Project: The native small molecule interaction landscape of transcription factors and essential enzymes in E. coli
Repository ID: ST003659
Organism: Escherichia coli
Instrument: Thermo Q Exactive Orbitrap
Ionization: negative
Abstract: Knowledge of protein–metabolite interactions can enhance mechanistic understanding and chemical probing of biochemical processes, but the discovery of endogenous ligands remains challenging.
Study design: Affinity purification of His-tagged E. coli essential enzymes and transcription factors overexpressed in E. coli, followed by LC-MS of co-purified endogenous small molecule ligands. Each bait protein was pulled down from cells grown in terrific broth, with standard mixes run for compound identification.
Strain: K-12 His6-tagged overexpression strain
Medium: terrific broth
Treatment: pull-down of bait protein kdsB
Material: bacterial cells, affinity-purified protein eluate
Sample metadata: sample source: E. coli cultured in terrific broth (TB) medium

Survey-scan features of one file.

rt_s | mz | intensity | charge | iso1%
433 | 175.115 | 5.2e4 | - | -
433 | 256.820 | 4.1e4 | - | -
433 | 297.047 | 4.0e4 | - | -
433 | 415.233 | 3.8e4 | - | -
433 | 234.157 | 3.3e4 | - | -
433 | 149.023 | 3.2e4 | - | -
433 | 331.000 | 2.3e4 | - | -
434 | 339.181 | 4.3e4 | - | -
434 | 311.150 | 4.0e4 | - | -
434 | 277.181 | 4.0e4 | - | -
434 | 482.187 | 3.6e4 | - | -
434 | 193.086 | 3.5e4 | - | -
434 | 362.744 | 3.5e4 | - | -
435 | 445.258 | 8.6e4 | - | -
435 | 411.038 | 8.4e4 | - | -
435 | 452.232 | 8.4e4 | - | -
435 | 466.247 | 8.1e4 | - | -
435 | 500.199 | 7.8e4 | - | -
435 | 349.130 | 5.9e4 | - | -
435 | 657.210 | 5.3e4 | - | -
435 | 397.078 | 4.2e4 | - | -
435 | 255.160 | 3.6e4 | - | -
435 | 187.115 | 3.3e4 | - | -
435 | 331.283 | 3.2e4 | - | -
435 | 300.153 | 3.2e4 | - | -
437 | 305.140 | 1.0e5 | - | -
437 | 673.419 | 9.0e4 | - | -
437 | 219.142 | 4.7e4 | - | -
437 | 173.099 | 4.5e4 | - | -
437 | 701.415 | 3.7e4 | - | -
437 | 413.218 | 3.6e4 | - | -
438 | 405.065 | 5.8e4 | - | -
438 | 671.404 | 3.2e4 | - | -
438 | 295.155 | 3.0e4 | - | -
439 | 303.018 | 3.7e4 | - | -
440 | 323.169 | 8.4e4 | - | -
440 | 137.891 | 8.3e4 | - | -
440 | 175.075 | 7.0e4 | - | -
440 | 316.779 | 6.9e4 | - | -
440 | 229.965 | 4.5e4 | - | -
440 | 218.851 | 3.4e4 | - | -
443 | 411.093 | 1.0e5 | - | -
443 | 200.056 | 7.8e4 | - | -
443 | 127.896 | 7.6e4 | - | -
443 | 467.373 | 7.5e4 | - | -
443 | 192.910 | 7.2e4 | - | -
443 | 372.808 | 5.5e4 | - | -
443 | 230.986 | 5.4e4 | - | -
443 | 196.902 | 5.4e4 | - | -
443 | 170.045 | 5.2e4 | - | -
443 | 243.018 | 5.2e4 | - | -
443 | 295.831 | 4.5e4 | - | -
443 | 226.006 | 4.2e4 | - | -
443 | 232.924 | 4.0e4 | - | -
443 | 149.951 | 4.0e4 | - | -
443 | 343.230 | 3.7e4 | - | -
443 | 146.986 | 3.6e4 | - | -
443 | 299.186 | 3.5e4 | - | -
443 | 136.990 | 3.1e4 | - | -
443 | 196.884 | 2.8e4 | - | -
444 | 165.018 | 1.1e5 | - | -
444 | 149.955 | 6.2e4 | - | -
444 | 214.832 | 5.9e4 | - | -
444 | 212.834 | 5.2e4 | - | -
444 | 244.119 | 5.0e4 | - | -
444 | 325.165 | 4.3e4 | - | -
444 | 172.060 | 4.2e4 | - | -
444 | 209.154 | 3.6e4 | - | -
445 | 385.223 | 4.5e4 | - | -
445 | 189.131 | 3.6e4 | - | -
445 | 401.181 | 3.4e4 | - | -
445 | 283.082 | 3.3e4 | - | -
446 | 119.034 | 4.8e4 | - | -
446 | 135.080 | 4.2e4 | - | -
446 | 373.045 | 4.1e4 | - | -
446 | 284.974 | 4.0e4 | - | -
446 | 144.054 | 3.7e4 | - | -
446 | 339.145 | 3.7e4 | - | -
446 | 158.081 | 3.6e4 | - | -
446 | 674.420 | 3.6e4 | - | -
446 | 116.070 | 3.0e4 | - | -
447 | 223.133 | 6.5e4 | - | -
447 | 169.016 | 5.3e4 | - | -
447 | 270.812 | 3.7e4 | - | -
447 | 200.173 | 3.5e4 | - | -
449 | 219.087 | 7.1e4 | - | -
449 | 226.072 | 4.6e4 | - | -
450 | 149.096 | 5.1e4 | - | -
450 | 194.045 | 4.9e4 | - | -
450 | 157.032 | 4.1e4 | - | -
450 | 231.050 | 3.8e4 | - | -
450 | 431.228 | 3.8e4 | - | -
451 | 337.184 | 6.3e4 | - | -
452 | 136.006 | 1.0e5 | - | -
452 | 673.357 | 5.1e4 | - | -
452 | 468.244 | 4.9e4 | - | -
453 | 708.455 | 7.5e4 | - | -
453 | 769.494 | 6.9e4 | - | -
453 | 399.990 | 5.1e4 | - | -
453 | 389.181 | 4.6e4 | - | -
